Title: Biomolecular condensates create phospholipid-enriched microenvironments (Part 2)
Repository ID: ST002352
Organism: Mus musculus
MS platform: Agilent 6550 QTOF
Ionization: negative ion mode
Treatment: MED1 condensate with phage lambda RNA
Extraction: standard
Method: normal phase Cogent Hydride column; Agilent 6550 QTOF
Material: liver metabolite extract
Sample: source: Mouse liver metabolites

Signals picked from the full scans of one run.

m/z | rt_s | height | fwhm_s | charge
765.026 | 125 | 1.1e4 | 25 | -
791.029 | 125 | 1.1e4 | 22 | -
552.019 | 125 | 1.1e4 | 20 | -
180.991 | 126 | 3.3e4 | 129 | -
397.003 | 126 | 1.5e4 | 44 | -
521.014 | 126 | 1.4e4 | 37 | -
711.022 | 126 | 1.3e4 | 35 | -
276.024 | 126 | 1.3e4 | 29 | -
649.024 | 126 | 1.3e4 | 36 | -
466.015 | 126 | 1.3e4 | 37 | -
280.007 | 126 | 1.2e4 | 7 | -
182.054 | 126 | 1.2e4 | 13 | -
690.019 | 126 | 1.1e4 | 23 | -
694.025 | 126 | 1.0e4 | 10 | -
660.040 | 127 | 2.6e4 | 41 | -
220.028 | 127 | 1.9e4 | 22 | -
455.010 | 127 | 1.9e4 | 56 | -
188.000 | 127 | 1.9e4 | 81 | -
329.154 | 127 | 1.7e4 | 31 | -
394.999 | 127 | 1.6e4 | 44 | -
553.013 | 127 | 1.5e4 | 37 | -
415.005 | 127 | 1.4e4 | 42 | -
284.014 | 127 | 1.1e4 | 27 | -
636.024 | 127 | 1.1e4 | 12 | -
412.012 | 127 | 1.1e4 | 18 | -
616.024 | 127 | 1.0e4 | 8 | -
182.023 | 128 | 3.9e4 | 13 | -
607.132 | 128 | 3.3e4 | 54 | -
645.086 | 128 | 2.0e4 | 39 | -
319.003 | 128 | 1.8e4 | 39 | -
352.008 | 128 | 1.5e4 | 42 | -
348.003 | 128 | 1.4e4 | 22 | -
631.088 | 128 | 1.4e4 | 15 | -
278.153 | 128 | 1.1e4 | 11 | -
398.014 | 128 | 1.1e4 | 8 | -
500.016 | 128 | 1.1e4 | 24 | -
212.980 | 129 | 2.1e4 | 78 | -
159.030 | 129 | 1.6e4 | 17 | -
299.004 | 129 | 1.4e4 | 42 | -
498.019 | 129 | 1.3e4 | 20 | -
290.006 | 129 | 1.3e4 | 8 | -
641.018 | 129 | 1.2e4 | 35 | -
159.940 | 129 | 1.2e4 | 17 | -
217.026 | 129 | 1.2e4 | 14 | -
574.020 | 129 | 1.1e4 | 12 | -
261.015 | 129 | 1.1e4 | 10 | -
470.014 | 129 | 1.1e4 | 5 | -
674.039 | 130 | 3.4e4 | 97 | -
259.002 | 130 | 2.8e4 | 106 | -
622.132 | 130 | 2.2e4 | 50 | -
426.998 | 130 | 1.9e4 | 34 | -
449.099 | 130 | 1.8e4 | 51 | -
215.014 | 130 | 1.6e4 | 17 | -
262.997 | 130 | 1.5e4 | 33 | -
390.016 | 130 | 1.4e4 | 38 | -
364.008 | 130 | 1.3e4 | 30 | -
217.023 | 130 | 1.3e4 | 8 | -
676.031 | 130 | 1.3e4 | 34 | -
698.020 | 130 | 1.2e4 | 28 | -
445.082 | 130 | 1.1e4 | 7 | -
414.014 | 130 | 1.1e4 | 15 | -
386.008 | 130 | 1.1e4 | 5 | -
363.003 | 131 | 1.8e4 | 49 | -
307.003 | 131 | 1.7e4 | 47 | -
357.006 | 131 | 1.6e4 | 46 | -
535.010 | 131 | 1.6e4 | 41 | -
297.002 | 131 | 1.5e4 | 42 | -
695.023 | 131 | 1.3e4 | 38 | -
400.012 | 131 | 1.1e4 | 11 | -
512.019 | 131 | 1.1e4 | 16 | -
275.001 | 132 | 1.6e4 | 48 | -
509.008 | 132 | 1.5e4 | 42 | -
461.011 | 132 | 1.4e4 | 43 | -
294.179 | 132 | 1.3e4 | 16 | -
244.989 | 133 | 4.1e4 | 118 | -
320.994 | 133 | 2.0e4 | 70 | -
234.997 | 133 | 2.0e4 | 49 | -
658.047 | 133 | 1.5e4 | 35 | -
623.129 | 133 | 1.3e4 | 34 | -
623.016 | 133 | 1.3e4 | 34 | -
480.017 | 133 | 1.1e4 | 13 | -
510.017 | 133 | 1.0e4 | 7 | -
482.016 | 133 | 1.0e4 | 14 | -
605.156 | 134 | 4.3e4 | 110 | 1
361.005 | 134 | 2.2e4 | 43 | -
272.999 | 134 | 1.9e4 | 33 | -
265.148 | 134 | 1.8e4 | 47 | -
325.000 | 134 | 1.6e4 | 24 | -
607.020 | 134 | 1.4e4 | 38 | -
220.001 | 134 | 1.4e4 | 21 | -
621.022 | 134 | 1.4e4 | 39 | -
418.016 | 134 | 1.2e4 | 27 | -
484.014 | 134 | 1.2e4 | 30 | -
356.013 | 134 | 1.2e4 | 18 | -
532.019 | 134 | 1.1e4 | 10 | -
494.018 | 134 | 1.0e4 | 9 | -
361.997 | 135 | 3.1e4 | 54 | -
146.989 | 135 | 2.0e4 | 81 | -
375.005 | 135 | 1.4e4 | 40 | -
301.006 | 135 | 1.4e4 | 36 | -
